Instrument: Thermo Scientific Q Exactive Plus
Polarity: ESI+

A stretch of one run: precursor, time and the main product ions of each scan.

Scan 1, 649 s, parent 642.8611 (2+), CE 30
89.0599[44]
102.0677[3]
110.0364[22]
133.0860[34]
149.0236[12]
177.1123[13]
193.0498[38]
199.1254[3]
221.1390[6]
237.0762[100]
238.0797[9]
281.1027[8]
325.1291[4]
369.1552[4]
1048.6492[6]

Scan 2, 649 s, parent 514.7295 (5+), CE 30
177.1124[100]
177.6142[7]
178.1157[8]
190.1204[10]
199.1257[38]
199.6275[10]
207.6387[10]
221.1390[65]
221.6411[10]
229.6525[22]
243.1522[23]
243.6538[8]
251.6652[19]
256.1649[9]
265.1653[21]
270.8403[14]
273.6780[13]
283.1757[12]
285.5161[11]
295.6917[8]
300.1918[10]
305.8683[8]
309.1925[8]
314.8671[10]
317.7054[9]
320.5427[7]
327.2011[8]
329.5426[8]
353.2174[10]
371.2281[7]
507.9207[9]
508.1215[12]
508.3205[9]
547.3359[8]
591.3620[8]
635.3891[7]

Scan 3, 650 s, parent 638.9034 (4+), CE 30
177.1124[100]
199.1255[34]
199.6275[9]
207.6389[13]
221.1389[55]
221.6405[9]
229.6525[20]
243.1520[21]
251.6654[23]
265.1650[15]
270.8410[9]
273.6781[16]
283.1754[10]
285.5164[13]
291.1915[7]
295.6920[12]
300.1918[11]
305.8673[10]
309.1919[8]
314.8671[8]
317.7046[8]
327.2021[7]
339.7182[8]
353.2165[8]
630.3926[13]
630.6428[16]
630.8943[14]
634.6492[33]
634.8989[49]
635.1494[32]
635.3954[15]
638.9105[14]
743.4684[8]
758.1428[7]
772.8195[12]
819.5099[8]

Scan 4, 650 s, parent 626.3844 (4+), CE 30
175.0970[11]
177.1124[100]
177.6144[6]
178.1159[5]
190.1198[10]
197.6261[5]
199.1256[45]
199.6271[9]
207.6394[5]
212.1339[4]
219.1233[4]
221.1389[72]
221.6404[13]
222.1421[4]
229.6524[9]
239.1495[5]
243.1520[29]
243.6534[9]
251.6658[9]
256.1644[7]
265.1653[21]
265.6665[4]
270.8409[8]
271.1737[4]
273.6779[4]
283.1751[13]
285.5168[8]
287.1776[4]
300.1911[4]
309.1913[7]
327.2024[9]
353.2177[5]
371.2302[4]
377.1715[4]
397.2463[4]
502.2554[5]

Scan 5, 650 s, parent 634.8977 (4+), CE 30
175.0970[8]
177.1124[73]
193.0499[25]
199.1253[25]
199.6276[6]
207.6394[9]
221.1389[40]
221.6403[10]
229.6520[14]
237.0763[100]
238.0796[14]
243.1519[16]
243.6521[5]
251.6652[18]
256.1645[6]
265.1652[12]
270.8402[9]
271.1746[5]
273.6780[12]
281.1028[14]
283.1752[10]
285.5159[7]
295.6921[10]
300.1916[9]
305.8674[6]
309.1917[6]
317.7051[6]
320.5433[5]
325.1299[5]
327.2016[6]
353.2173[6]
397.2420[5]
767.4672[5]
811.5000[6]
855.5223[5]
872.5405[5]

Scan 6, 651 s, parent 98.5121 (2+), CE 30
51.1049[7]
55.0549[20]
57.0342[8]
57.9355[16]
67.8199[30]
67.8241[29]
70.0657[7]
72.9379[10]
75.5879[6]
79.0546[36]
81.0702[100]
87.0043[19]
89.1490[5]
97.0098[11]
113.9638[19]
131.9741[10]
145.1999[7]
159.8902[6]

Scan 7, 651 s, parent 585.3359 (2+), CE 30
87.0442[22]
88.0233[15]
89.0599[93]
102.0675[6]
103.0390[13]
110.0364[100]
110.5380[12]
124.0806[4]
131.0704[7]
133.0860[59]
146.0938[4]
149.0236[8]
154.0623[5]
176.0754[6]
177.1122[20]
193.0499[25]
221.1388[7]
237.0765[16]
281.1025[31]
295.1477[4]
317.1593[5]
325.1285[21]
325.6736[6]
339.1713[6]
347.6869[6]
361.1865[4]
369.1549[13]
369.7002[7]
383.1998[4]
391.7110[6]
413.1797[7]
413.7257[7]
568.3101[8]
576.8234[19]
577.3254[8]
585.3367[5]

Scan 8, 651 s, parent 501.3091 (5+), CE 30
175.0971[9]
175.6129[3]
177.1125[100]
177.6141[4]
178.1155[4]
190.1199[10]
193.0497[4]
199.1255[42]
199.6265[8]
219.1235[5]
221.1389[44]
221.6409[8]
222.1418[4]
229.6524[5]
239.1498[4]
243.1521[20]
243.6531[4]
250.4895[3]
251.6650[5]
265.1646[15]
283.1759[10]
287.1788[4]
309.1925[3]
327.2014[7]
353.2189[4]
371.2291[6]
415.2567[6]
459.2824[5]
503.3087[3]
547.3348[4]

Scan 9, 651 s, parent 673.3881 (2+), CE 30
110.0363[17]
117.0909[3]
133.0860[41]
149.0236[25]
177.1124[14]
193.0498[100]
194.0532[8]
221.1388[6]
229.6523[4]
237.0762[90]
238.0795[7]
251.6646[4]
273.6786[3]
281.1022[8]
325.1288[6]
369.1545[3]
655.8705[5]
664.8762[15]
665.3766[8]
673.3895[27]
1092.6730[6]
1136.7064[3]

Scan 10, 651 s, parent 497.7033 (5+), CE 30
175.0967[9]
177.1124[100]
177.6140[6]
178.1158[8]
190.1204[7]
197.6260[4]
199.1256[36]
199.6271[8]
219.1232[3]
221.1389[40]
221.6403[5]
239.1492[4]
243.1525[10]
265.1654[11]
283.1752[12]
327.2015[8]
371.2287[6]
415.2541[6]
459.2814[5]
547.3357[3]
591.3614[4]

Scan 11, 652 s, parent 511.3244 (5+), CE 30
177.1124[100]
190.1201[7]
199.1258[48]
199.6272[7]
207.6382[5]
219.1239[6]
221.1391[51]
221.6409[11]
229.6524[15]
237.0768[5]
239.1490[6]
243.1512[26]
243.6539[9]
251.6646[20]
256.1651[7]
265.1655[16]
270.8400[7]
273.6789[11]
283.1759[8]
285.5173[9]
294.5180[6]
295.6924[13]
300.1923[9]
300.5270[6]
306.6991[5]
309.1907[7]
314.8658[5]
329.5410[5]
339.7179[6]
353.2181[6]
361.7336[5]
371.2301[6]
413.1975[7]
547.3369[6]
568.8567[6]
723.4387[6]

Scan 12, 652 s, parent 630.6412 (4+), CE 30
175.0965[14]
177.1123[100]
178.1162[8]
190.1203[8]
193.0497[11]
199.1257[30]
199.6276[8]
207.6385[10]
221.1389[63]
221.6405[9]
229.6521[18]
237.0761[9]
243.1519[31]
251.6651[19]
252.1671[6]
256.1645[6]
265.1650[22]
270.8401[13]
273.6783[14]
281.1024[6]
283.1749[12]
285.5160[8]
295.6913[10]
300.1920[9]
309.1924[10]
325.1292[8]
327.2028[7]
621.8536[6]
622.8771[8]
623.1334[6]
627.1335[16]
627.3887[15]
762.4678[8]
777.1454[6]
784.4955[6]
872.5470[6]

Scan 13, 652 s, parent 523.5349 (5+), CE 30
190.1204[11]
199.1254[62]
199.6274[12]
207.6393[16]
221.1388[100]
221.6406[17]
229.6523[29]
243.1519[34]
243.6527[10]
251.6654[31]
256.1645[12]
265.1655[26]
270.8405[16]
273.6782[22]
283.1754[18]
285.5160[13]
285.8514[10]
295.6914[17]
300.1916[17]
309.1905[15]
314.8662[12]
317.7048[14]
327.2011[11]
335.2178[11]
353.2170[13]
513.5234[9]
516.7256[29]
516.9261[31]
517.1263[21]
520.3311[11]
520.5302[10]
547.3348[11]
591.3638[16]
620.3904[12]
635.3896[14]
652.4118[11]

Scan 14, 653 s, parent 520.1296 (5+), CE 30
190.1207[11]
199.1255[63]
199.6276[13]
207.6388[17]
221.1387[100]
221.6400[18]
229.6524[27]
230.1542[7]
243.1521[44]
243.6532[8]
251.6652[23]
252.1666[9]
256.1650[10]
265.1652[30]
270.8405[21]
273.6783[16]
283.1747[15]
285.5165[13]
285.8505[8]
287.1774[7]
295.6909[17]
300.1915[14]
305.8665[10]
309.1919[14]
314.8665[8]
317.7025[14]
327.2029[9]
353.2181[15]
371.2290[9]
397.2447[8]
459.2824[8]
503.3083[9]
591.3608[9]
635.3919[8]
679.4194[8]
828.5137[7]

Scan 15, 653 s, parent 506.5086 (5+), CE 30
175.0969[4]
177.1124[58]
177.6138[4]
178.1157[4]
190.1202[5]
199.1255[22]
199.6277[4]
207.0656[100]
208.0689[10]
221.1388[24]
221.6403[4]
243.1518[9]
265.1646[6]
283.1760[8]
327.2017[5]
371.2296[4]
415.2543[4]
489.2336[22]
490.2362[6]

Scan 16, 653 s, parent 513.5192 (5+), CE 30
177.1125[100]
178.1160[6]
190.1199[10]
199.1256[37]
199.6273[9]
207.6391[8]
221.1389[60]
221.6407[9]
229.6524[14]
239.1493[5]
243.1525[23]
243.6534[8]
251.6658[8]
252.1670[4]
256.1648[5]
265.1647[19]
265.6635[4]
270.8410[9]
273.6772[9]
283.1760[12]
285.5162[7]
295.6916[4]
300.1920[6]
309.1920[7]
327.2022[6]
353.2190[7]
371.2278[7]
397.2445[4]
415.2544[4]
459.2797[4]
503.3084[3]
547.3345[4]
591.3640[4]
679.4196[6]
784.4922[3]
872.5465[4]

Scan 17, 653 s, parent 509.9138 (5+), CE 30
175.0968[9]
175.6128[4]
177.1124[100]
177.6144[5]
178.1160[6]
190.1209[9]
197.6264[5]
199.1257[39]
199.6275[8]
207.6401[4]
219.1230[4]
221.1390[58]
221.6404[6]
229.6528[8]
239.1507[4]
243.1514[23]
243.6538[7]
250.4884[4]
251.6649[7]
256.1643[4]
265.1652[16]
270.8400[6]
273.6783[4]
283.1744[10]
287.1788[4]
309.1911[7]
327.2014[10]
353.2186[3]
371.2287[10]
397.2441[4]
415.2546[6]
459.2831[4]
503.3076[6]
547.3343[5]
591.3584[3]
784.4896[4]

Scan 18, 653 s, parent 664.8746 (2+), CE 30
102.0677[7]
110.0364[21]
117.0913[6]
124.0806[4]
131.0705[5]
133.0861[59]
134.0896[3]
149.0237[14]
175.0969[3]
177.1124[23]
193.0499[35]
199.1254[5]
205.1077[3]
207.6388[3]
221.1389[12]
229.6526[4]
237.0763[100]
238.0796[9]
243.1518[5]
251.6647[4]
265.6635[3]
281.1023[10]
325.1288[4]
369.1551[4]
1092.6730[6]

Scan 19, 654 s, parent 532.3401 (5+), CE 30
190.1202[13]
199.1256[65]
199.6274[14]
207.6393[13]
221.1390[100]
221.6406[15]
229.6524[26]
243.1520[39]
251.6647[26]
256.1649[11]
265.1654[27]
270.8403[11]
273.6782[19]
283.1758[15]
285.5161[18]
291.1906[9]
295.6922[16]
300.1924[14]
309.1915[14]
314.8671[14]
317.7046[13]
327.2025[10]
328.7109[11]
344.2204[10]
353.2178[12]
525.5310[20]
525.7318[31]
525.9312[27]
529.1378[10]
529.3367[11]
547.3346[10]
591.3633[11]
608.3862[11]
635.3944[14]
652.4131[9]
679.4163[9]

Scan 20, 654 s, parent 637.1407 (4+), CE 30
175.0965[15]
177.1125[100]
178.1159[5]
180.1024[7]
190.1203[12]
193.0500[29]
194.0530[9]
199.1257[47]
199.6273[10]
207.6390[5]
219.1234[6]
221.1391[59]
221.6406[8]
229.6521[12]
235.1189[5]
237.0765[66]
238.0803[20]
243.1519[27]
243.6533[6]
251.6647[7]
265.1651[16]
281.1027[17]
283.1761[11]
285.5157[6]
295.0824[5]
300.1917[5]
309.1924[7]
325.1295[8]
327.2034[8]
329.5426[5]
353.2183[9]
371.2292[6]
619.3364[5]
628.3474[6]
628.8468[6]
1019.6104[5]

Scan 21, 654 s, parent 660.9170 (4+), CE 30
199.1255[49]
207.6386[19]
221.1388[86]
229.6521[36]
243.1517[37]
251.6648[29]
265.1649[23]
270.8401[12]
273.6779[27]
283.1757[20]
285.5165[15]
291.1913[16]
295.6920[23]
300.1916[16]
305.8674[19]
309.1912[12]
317.7054[16]
320.5426[17]
327.2015[13]
335.2176[17]
353.2190[12]
652.4083[18]
652.6562[35]
652.9042[18]
656.6628[74]
656.9119[100]
657.1624[78]
657.4106[32]
660.9218[41]
772.4860[12]
772.8173[13]
787.1647[12]
787.4931[16]
802.1713[19]
816.8453[14]
831.5165[13]

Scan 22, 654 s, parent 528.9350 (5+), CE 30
190.1206[11]
199.1255[74]
199.6270[11]
207.6385[15]
221.1388[100]
221.6405[21]
229.6524[33]
243.1518[43]
243.6538[8]
251.6651[32]
256.1646[8]
265.1647[27]
270.8409[17]
271.1737[11]
273.6786[23]
283.1753[18]
285.5164[18]
295.6913[23]
300.1918[15]
300.5261[9]
305.8667[8]
309.1918[16]
314.8674[11]
317.7054[8]
327.2029[13]
353.2167[11]
371.2280[9]
397.2451[11]
415.2558[9]
459.2819[8]
503.3070[10]
525.7309[8]
591.3622[10]
608.3831[8]
635.3930[10]
679.4156[10]

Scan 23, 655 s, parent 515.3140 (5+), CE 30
177.1123[100]
177.6139[7]
178.1155[7]
190.1203[8]
199.1254[38]
199.6271[8]
219.1228[4]
221.1389[48]
221.6407[8]
222.1421[3]
239.1490[4]
243.1519[16]
243.6536[4]
250.4895[4]
265.1645[12]
283.1754[12]
309.1909[5]
327.2015[7]
371.2283[6]
415.2545[7]
459.2805[5]
503.3066[4]
547.3319[4]
635.3887[4]
679.4120[3]

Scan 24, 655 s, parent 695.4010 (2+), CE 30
102.0676[4]
110.0363[20]
117.0912[4]
131.0704[3]
133.0860[39]
149.0236[22]
177.1123[12]
193.0497[84]
194.0530[5]
221.1387[5]
229.6520[3]
237.0760[100]
238.0794[9]
251.6649[3]
281.1024[11]
325.1282[6]
369.1549[6]
677.8843[5]
686.8887[13]
687.3906[7]
695.4016[32]
1136.7009[7]

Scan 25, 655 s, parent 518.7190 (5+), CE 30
178.1157[14]
190.1200[16]
193.0501[7]
199.1254[74]
199.6268[19]
207.6391[7]
212.1332[7]
219.1230[7]
221.1387[100]
221.6405[16]
229.6525[14]
237.0759[8]
239.1493[8]
243.1516[41]
243.6536[11]
250.4897[7]
251.6647[8]
256.1644[7]
265.1652[27]
270.8400[5]
279.8405[5]
283.1752[19]
287.1778[5]
299.0623[9]
309.1912[8]
327.2015[16]
353.2162[10]
371.2283[11]
397.2438[6]
415.2548[8]
459.2805[10]
503.3083[7]
547.3356[7]
591.3582[7]
635.3903[6]
723.4415[6]

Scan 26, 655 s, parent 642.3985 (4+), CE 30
177.1123[100]
191.0914[9]
193.0499[23]
199.1254[34]
207.6385[11]
219.1232[7]
221.1389[53]
221.6402[8]
229.6521[19]
235.1183[8]
237.0762[27]
243.1518[21]
251.6647[21]
258.6559[9]
265.1648[15]
273.6777[17]
280.6677[11]
281.1024[13]
283.1752[12]
295.6910[7]
309.1925[9]
325.1295[18]
327.2017[7]
369.1538[7]
633.8864[9]
634.1363[10]
638.1447[27]
638.3938[55]
638.6433[38]
638.8901[10]
639.1468[8]
642.4023[25]
748.1301[8]
762.8066[7]
777.4763[12]
777.8084[9]

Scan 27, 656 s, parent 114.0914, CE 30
83.5023[100]

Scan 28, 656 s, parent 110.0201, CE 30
68.3850[100]
79.3048[76]
87.4282[89]
88.7638[89]

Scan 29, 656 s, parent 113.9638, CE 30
53.3206[12]
56.8930[11]
67.8820[100]
84.5809[14]
89.6864[12]
97.4249[52]
99.6912[11]

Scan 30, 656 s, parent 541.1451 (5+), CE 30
190.1203[13]
199.1254[58]
207.6389[18]
221.1388[100]
221.6407[17]
229.6520[26]
243.1519[41]
251.6649[26]
265.1650[25]
270.8409[15]
273.6777[21]
283.1753[20]
285.5162[16]
295.6910[14]
300.1908[17]
306.6979[12]
309.1917[17]
314.8670[14]
317.7046[21]
327.2022[12]
328.7107[10]
329.5412[13]
339.7170[12]
353.2176[16]
534.3361[23]
534.5350[43]
534.7355[33]
534.9374[16]
537.7390[14]
537.9424[11]
538.1429[17]
538.3407[11]
547.3344[11]
591.3636[12]
635.3912[13]
652.4112[11]

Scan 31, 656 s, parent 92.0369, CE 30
52.0190[100]
89.0023[86]

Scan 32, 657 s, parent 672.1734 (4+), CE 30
193.0499[24]
199.1256[42]
207.6389[22]
221.1389[75]
229.6524[34]
237.0764[42]
243.1522[36]
251.6651[30]
265.1648[24]
270.8417[11]
273.6784[30]
283.1752[16]
285.5168[13]
295.6927[14]
300.1911[14]
305.8671[12]
309.1920[13]
320.5424[14]
335.2183[13]
353.2183[11]
663.4168[14]
663.6628[22]
663.9150[16]
664.1658[11]
667.6692[51]
667.9191[100]
668.1679[46]
668.4197[36]
672.1758[80]
767.4723[11]
802.1718[17]
816.8458[12]
831.5201[14]
841.5273[11]
885.5531[12]
886.0530[12]

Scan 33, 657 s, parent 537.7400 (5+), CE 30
190.1204[13]
199.1256[72]
199.6276[13]
207.6389[18]
221.1388[100]
221.6408[14]
229.6521[28]
230.1542[9]
243.1517[42]
251.6651[36]
252.1660[10]
256.1648[15]
265.1651[29]
270.8406[20]
271.1749[9]
273.6779[23]
283.1763[16]
285.5161[20]
295.6911[24]
300.1928[16]
300.5266[11]
309.1921[16]
317.7059[10]
318.2065[8]
327.2013[14]
335.2181[8]
353.2172[16]
371.2287[11]
397.2445[9]
459.2825[8]
503.3083[8]
547.3322[12]
608.3850[8]
635.3916[13]
679.4170[8]
723.4450[8]

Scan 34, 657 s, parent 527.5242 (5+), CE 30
190.1202[12]
197.6263[4]
199.1256[66]
199.6270[14]
207.6391[9]
219.1233[7]
221.1389[100]
221.6406[18]
222.1419[5]
229.6522[14]
235.8155[4]
239.1493[6]
243.1520[34]
243.6533[12]
250.4912[5]
251.6654[7]
256.1647[7]
265.1650[26]
270.8409[6]
279.8421[5]
283.1760[17]
285.5158[5]
287.1776[5]
300.1912[4]
309.1914[12]
327.2011[13]
353.2188[9]
371.2296[11]
397.2442[7]
415.2551[11]
459.2799[9]
503.3072[7]
547.3355[4]
679.4129[5]
811.4984[5]
872.5475[4]

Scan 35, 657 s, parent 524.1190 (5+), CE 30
190.1203[13]
197.6256[6]
199.1255[74]
199.6277[13]
207.6390[7]
219.1238[5]
221.1388[100]
221.6403[16]
222.1408[4]
229.6523[6]
239.1491[8]
243.1522[33]
243.6527[9]
251.6649[8]
265.1655[25]
265.6642[6]
283.1757[22]
284.1760[5]
287.1770[4]
295.6927[4]
309.1907[11]
327.2017[14]
353.2195[5]
371.2286[12]
397.2437[5]
415.2537[12]
459.2813[8]
503.3080[8]
520.5751[12]
520.8248[11]
547.3328[9]
591.3590[7]
635.3907[9]
679.4172[7]
723.4424[6]
767.4706[4]

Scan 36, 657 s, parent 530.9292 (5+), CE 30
190.1207[16]
199.1254[63]
199.6270[16]
207.6392[15]
219.1229[7]
221.1389[100]
221.6410[16]
229.6521[22]
239.1498[7]
243.1522[49]
243.6547[13]
251.6646[20]
256.1640[7]
265.1652[29]
270.8405[19]
271.1743[8]
273.6792[15]
283.1766[21]
285.5159[15]
285.8497[10]
287.1783[10]
295.6914[7]
296.1937[6]
300.1917[12]
300.5270[6]
309.1918[10]
327.2027[17]
353.2179[10]
371.2293[11]
397.2441[8]
415.2571[7]
459.2833[8]
503.3072[8]
547.3378[8]
635.3881[8]
784.4931[7]

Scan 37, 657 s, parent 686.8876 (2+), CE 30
110.0364[25]
133.0860[36]
149.0235[14]
177.1123[14]
193.0498[35]
199.1257[4]
221.1387[8]
237.0762[100]
238.0795[9]
281.1024[16]
325.1291[5]
369.1559[4]
1136.6975[6]

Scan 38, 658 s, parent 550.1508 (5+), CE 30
190.1206[15]
199.1257[72]
199.6273[14]
207.6392[19]
221.1389[100]
221.6408[23]
229.6524[33]
243.1521[43]
243.6539[11]
251.6652[29]
256.1649[12]
265.1653[27]
270.8408[17]
273.6782[21]
283.1760[19]
285.5166[17]
295.6917[17]
300.1889[21]
305.8666[12]
306.6986[11]
309.1924[14]
317.7048[13]
320.5428[11]
327.2017[12]
339.7188[12]
353.2183[12]
543.1405[24]
543.3415[44]
543.5411[31]
543.7413[14]
546.5457[15]
546.7465[20]
546.9467[12]
547.3371[12]
635.3897[15]
679.4166[14]

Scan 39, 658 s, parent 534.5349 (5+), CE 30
190.1207[13]
193.0495[8]
199.1255[62]
199.6277[15]
207.6398[14]
219.1235[10]
221.1390[100]
221.6400[17]
222.1421[10]
229.6522[22]
230.1532[10]
235.1181[12]
237.0761[35]
243.1518[37]
251.6647[20]
256.1661[10]
265.1656[29]
270.8398[8]
273.6785[20]
283.1755[28]
285.5165[12]
285.8507[10]
287.1789[11]
295.6917[10]
300.1913[9]
309.1923[13]
327.2029[16]
353.2177[12]
371.2267[10]
397.2451[10]
459.2851[8]
503.3086[8]
517.2640[8]
531.7308[8]
531.9326[12]
828.5226[8]

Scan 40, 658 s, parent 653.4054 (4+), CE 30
190.1208[17]
191.0917[18]
199.1256[71]
207.6391[22]
219.1236[19]
221.1391[100]
221.6401[19]
229.6526[40]
235.1179[19]
236.6412[17]
243.1514[42]
243.6505[17]
251.6653[39]
252.1664[18]
265.1653[36]
273.6777[26]
280.6672[17]
283.1745[30]
295.8525[17]
300.1934[17]
302.6807[19]
309.1914[23]
317.7037[23]
324.6939[17]
353.2187[23]
648.7213[16]
649.1518[62]
649.3992[82]
649.6506[83]
649.9030[29]
653.4103[79]
762.8016[18]
777.4709[18]
786.4814[16]
791.8177[18]
870.5299[19]
